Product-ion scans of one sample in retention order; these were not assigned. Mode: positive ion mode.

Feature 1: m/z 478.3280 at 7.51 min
419.470 100

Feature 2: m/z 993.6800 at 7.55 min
497.391 100
496.511 100
600.491 48
498.312 33
599.519 29
601.446 20
479.393 17
478.419 14
511.396 8
510.407 6
480.373 5
512.385 3

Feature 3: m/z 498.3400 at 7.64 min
184.073 100
104.107 43
185.077 38
186.078 24
498.345 22
105.110 13
480.335 9
479.333 4
314.276 2

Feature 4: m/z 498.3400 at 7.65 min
479.386 100
480.347 45
184.093 28
185.035 10
104.098 7
478.656 5
186.166 3
105.089 2

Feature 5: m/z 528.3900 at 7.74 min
184.073 100
104.107 43
528.393 38
510.383 11
345.326 2
258.110 2

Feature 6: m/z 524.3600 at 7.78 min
505.406 100
506.403 59
184.087 29
185.087 9
504.589 4
186.059 4

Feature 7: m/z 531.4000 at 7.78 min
184.073 100
104.107 43
185.077 33
531.405 26
186.078 23
105.110 14
513.395 12
512.394 3
348.340 2

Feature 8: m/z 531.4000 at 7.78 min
512.438 100
513.383 74
184.079 30
185.055 11
186.083 4
511.413 4

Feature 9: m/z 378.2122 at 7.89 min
360.313 100
361.248 69
113.130 35
115.029 34
97.065 31
248.217 30
157.152 27
359.321 25
111.139 24
342.405 21
123.121 20
318.309 19
195.153 18
101.074 18

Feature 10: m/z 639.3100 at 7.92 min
583.249 100
527.187 30
582.247 29
526.184 17
639.311 15
394.090 8
395.092 6
393.086 5
337.024 3
338.027 3
471.123 3
525.179 3
339.029 2
470.121 2

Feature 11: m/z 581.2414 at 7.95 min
525.181 100
393.087 99
337.024 91
526.184 91
581.243 77
394.090 40
469.118 36
338.027 25
470.121 24
147.117 19
239.047 16
295.109 7
240.051 4
148.120 4

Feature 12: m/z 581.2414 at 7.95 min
525.355 100
526.076 38
469.323 3

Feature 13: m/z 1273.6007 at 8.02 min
637.323 100
581.242 37
525.181 11
469.192 2

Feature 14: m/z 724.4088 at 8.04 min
706.579 100
420.384 87
707.457 71
689.523 57
688.492 45
690.629 44
638.405 43
705.629 42
493.312 42
664.443 39
594.505 38
692.478 38
265.253 34
679.991 33

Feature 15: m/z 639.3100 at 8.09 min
583.249 100
527.187 31
582.246 22
526.184 15
639.312 15
394.089 8
395.091 7
393.087 5
338.026 4
471.123 3
337.023 3
339.029 2

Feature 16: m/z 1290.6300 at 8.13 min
1108.716 100
932.527 82
901.407 81
1259.626 74
957.468 66
1231.176 61
997.213 52
931.803 49
670.347 48
988.863 47
1189.234 47
1018.627 47
1272.999 47
596.076 45

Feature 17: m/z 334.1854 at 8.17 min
317.219 100
316.255 87
101.071 28
169.110 27
171.165 26
115.120 22
113.101 21
157.048 19
299.087 17
215.263 16
111.122 15
99.131 15
204.179 15
274.259 14

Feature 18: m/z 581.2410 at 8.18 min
525.180 100
581.242 99
393.086 44
337.024 29
469.118 23
239.047 6
147.117 5
184.073 5
295.109 3

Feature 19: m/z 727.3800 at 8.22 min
669.331 100
613.269 48
727.384 34
369.182 12
557.207 5
123.041 3
251.123 2
313.125 2
239.123 2
137.058 2
656.864 2

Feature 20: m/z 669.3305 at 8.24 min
369.183 100
613.270 97
557.207 55
669.332 47
313.120 29
181.026 17
283.110 12
245.094 7
501.144 4
383.199 4
189.031 3
339.172 3
227.047 3
614.279 3

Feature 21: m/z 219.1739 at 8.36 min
201.154 100
219.171 83
177.172 52
159.046 36
191.237 30
163.102 29
161.149 25
121.158 21
175.153 21
173.135 20
135.164 18
149.192 18
203.166 17
123.113 14

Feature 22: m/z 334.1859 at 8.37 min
317.210 100
316.272 54
169.032 37
299.257 31
101.094 25
171.169 24
115.096 23
113.052 23
149.072 20
215.120 20
157.092 19
109.100 15
123.137 15
274.238 13

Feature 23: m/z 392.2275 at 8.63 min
374.243 100
375.213 92
357.215 31
373.244 28
113.041 27
157.149 24
279.211 23
336.332 23
149.082 19
280.223 19
115.036 16
262.277 16
332.250 15
111.082 13

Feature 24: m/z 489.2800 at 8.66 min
471.370 100
480.777 38
472.277 34
429.163 17
431.286 13
453.358 12
445.398 12
454.254 10
433.264 10
401.219 9
359.285 9
443.404 8
415.134 7
357.261 6

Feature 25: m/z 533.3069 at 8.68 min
515.447 100
524.852 31
473.328 23
497.478 21
516.370 18
445.218 15
403.426 14
475.357 13
514.567 12
501.395 9
471.438 7
498.372 7
487.459 6
419.406 6

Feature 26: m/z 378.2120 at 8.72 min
360.281 100
361.262 76
99.055 42
157.049 37
97.096 36
248.150 34
318.216 33
111.138 32
113.112 32
123.161 30
343.313 30
101.103 28
342.339 24
359.419 22

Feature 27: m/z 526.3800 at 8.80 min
184.073 100
185.077 36
186.078 26
526.383 15
199.133 6
470.118 5
283.263 5
508.366 4
104.107 4

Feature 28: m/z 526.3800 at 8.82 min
508.445 100
184.100 88
507.483 40
185.082 32
186.103 19
509.438 14
506.477 4

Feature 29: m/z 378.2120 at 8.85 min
360.330 100
361.225 100
99.062 81
157.072 53
97.131 51
248.190 49
113.098 43
123.107 42
115.038 38
343.185 26
141.083 26
101.093 23
359.392 23
95.080 18

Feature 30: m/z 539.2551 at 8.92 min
483.229 100
159.107 45
231.073 33
253.104 19
175.003 16
521.435 9
131.054 5
479.097 3
481.263 3
287.172 2
409.339 2
520.485 2

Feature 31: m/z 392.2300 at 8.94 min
374.363 100
375.298 82
357.288 36
113.041 26
99.056 25
280.279 24
279.210 21
149.016 19
157.154 18
97.069 16
115.140 16
195.121 15
356.391 15
265.288 15

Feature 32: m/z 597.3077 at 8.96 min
579.514 100
467.378 35
578.679 30
537.400 29
404.464 28
539.362 19
509.191 18
544.484 17
353.235 16
580.453 13
407.292 12
195.131 12
497.486 12
561.532 12

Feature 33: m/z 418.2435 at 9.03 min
401.358 100
402.249 24
359.169 21
363.257 13
383.391 13
400.418 11
361.212 10
331.313 10
373.430 10
384.342 8
275.138 7
375.271 7
305.300 6
293.279 6

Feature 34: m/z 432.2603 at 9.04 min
415.341 100
416.225 38
373.256 11
397.374 10
414.423 8
320.972 6
375.275 6
275.137 6
398.227 5
405.421 5
322.961 4
303.241 4
123.107 4
387.362 4

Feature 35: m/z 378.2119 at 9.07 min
360.251 100
361.137 84
99.109 57
156.986 43
97.052 35
248.081 34
115.108 32
113.084 26
359.290 25
141.097 24
101.085 23
343.234 22
111.031 19
123.023 18

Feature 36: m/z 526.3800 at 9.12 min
184.073 100
104.107 41
185.077 36
526.377 24
186.078 21
105.110 12
508.367 10
507.365 5

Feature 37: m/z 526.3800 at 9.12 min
507.419 100
508.343 39
184.075 26
185.042 8
506.549 3
186.063 2

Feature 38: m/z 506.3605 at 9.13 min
447.429 100

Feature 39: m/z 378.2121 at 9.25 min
360.319 100
361.215 79
157.192 39
111.145 37
115.126 37
113.053 35
123.155 23
248.158 22
141.179 20
318.215 20
142.113 15
343.299 15
155.138 14
231.206 14

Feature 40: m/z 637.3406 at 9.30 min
353.188 100
637.342 99
581.282 98
525.221 25
165.031 13
297.125 12
241.062 7
581.207 5
525.149 3
393.087 2
229.099 2
239.083 2

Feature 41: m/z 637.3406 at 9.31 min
581.379 100
353.257 11
525.302 5
581.998 2

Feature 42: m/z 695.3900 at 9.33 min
637.341 100
695.395 44
581.279 16
353.187 5
123.041 4

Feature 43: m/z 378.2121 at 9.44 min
360.286 100
361.184 96
99.054 62
157.082 47
97.114 38
115.061 37
248.047 34
123.060 33
141.136 32
359.371 28
113.124 27
343.147 26
101.070 25
111.074 25

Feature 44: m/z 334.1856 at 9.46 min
317.218 100
316.256 55
99.037 24
171.118 22
215.043 22
113.138 21
115.072 20
97.045 19
299.199 19
167.149 17
149.103 16
204.185 16
109.100 14
123.089 14

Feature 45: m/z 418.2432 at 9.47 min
401.333 100
402.255 27
321.232 24
359.350 17
181.031 17
363.218 14
400.359 13
331.299 11
383.253 10
375.320 9
361.265 8
373.266 7
305.261 7
289.231 6

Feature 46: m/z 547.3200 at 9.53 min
529.461 100
487.369 47
530.408 36
528.524 20
489.415 16
417.414 14
459.351 14
488.400 12
512.415 10
473.451 10
511.477 9
503.429 7
501.416 7
485.508 7

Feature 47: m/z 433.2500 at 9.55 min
415.385 100
416.376 50
373.248 14
414.414 10
345.239 8
397.328 8
375.052 7
387.473 6
333.200 5
389.331 5
319.191 5
321.066 5
123.052 4
322.981 4

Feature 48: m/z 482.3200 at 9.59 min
464.333 100
465.339 24
341.309 23
482.318 22
463.672 9
421.351 4
422.260 3
436.345 2
352.304 2

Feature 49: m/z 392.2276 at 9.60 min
375.174 100
374.310 97
337.157 48
357.215 36
280.217 30
113.065 30
157.123 30
279.056 26
148.986 24
373.381 20
195.171 16
262.190 16
332.285 15
169.130 15

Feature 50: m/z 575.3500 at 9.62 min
557.560 100
539.508 21
556.900 13
403.408 8
558.427 7
387.340 7
515.346 6
521.521 6
297.148 6
445.433 5
461.358 5
517.439 4
487.171 4
459.449 3

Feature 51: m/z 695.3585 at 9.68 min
677.482 100
635.551 61
637.343 47
565.330 46
451.233 29
678.604 25
621.435 21
364.998 19
676.414 19
363.196 18
581.357 17
651.327 17
605.430 17
607.507 17

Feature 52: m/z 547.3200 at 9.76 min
529.446 100
530.362 47
487.298 31
528.586 29
417.325 21
459.396 14
503.463 13
309.249 11
488.434 11
538.224 11
511.576 9
512.293 9
489.480 8
473.293 8

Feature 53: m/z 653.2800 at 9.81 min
597.219 100
653.279 69
369.182 39
541.157 33
447.169 12
329.097 9
409.063 7
385.160 3
181.026 3
621.310 2

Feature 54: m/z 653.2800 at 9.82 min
597.338 100
369.222 76
447.221 21
541.224 8
596.714 8
635.554 3
636.481 3
329.094 2
621.448 2
385.208 2

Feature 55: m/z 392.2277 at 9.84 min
375.184 100
374.305 79
373.372 27
113.055 25
280.216 25
157.011 25
149.061 24
357.318 24
332.177 18
99.089 18
279.211 17
115.120 15
150.087 13
123.098 13

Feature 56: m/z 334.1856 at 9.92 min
317.227 100
316.267 80
169.083 37
101.101 31
97.131 30
171.066 28
149.152 26
157.065 23
215.215 22
115.104 22
113.093 20
99.059 20
109.082 19
299.270 19

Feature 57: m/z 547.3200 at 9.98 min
529.463 100
528.711 54
530.326 46
487.268 39
417.109 23
489.367 18
459.392 17
511.574 16
512.349 13
485.474 11
473.432 8
503.424 8
501.458 8
329.228 8

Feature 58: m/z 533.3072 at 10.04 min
474.304 100
473.300 85
104.107 44
497.435 8
515.446 7
279.231 6
105.110 6
133.086 4
95.085 3
255.121 3
109.102 3
265.217 2
293.251 2
123.041 2

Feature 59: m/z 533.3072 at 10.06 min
473.309 100
515.475 70
474.329 52
524.912 25
497.510 17
516.412 13
403.305 10
475.419 8
487.386 7
445.279 6
498.380 6
433.083 5
489.393 5
417.398 5

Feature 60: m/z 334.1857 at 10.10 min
317.141 100
316.201 56
97.092 30
299.140 28
101.139 26
169.100 22
109.096 22
215.131 21
115.116 20
157.113 19
113.146 18
99.127 18
111.136 18
167.123 17

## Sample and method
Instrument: LTQ Velos ETD
Study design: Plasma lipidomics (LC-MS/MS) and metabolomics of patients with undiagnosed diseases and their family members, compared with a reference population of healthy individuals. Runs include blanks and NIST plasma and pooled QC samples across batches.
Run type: pooled QC
Method: LC-MS/MS lipidomics, positive mode
Data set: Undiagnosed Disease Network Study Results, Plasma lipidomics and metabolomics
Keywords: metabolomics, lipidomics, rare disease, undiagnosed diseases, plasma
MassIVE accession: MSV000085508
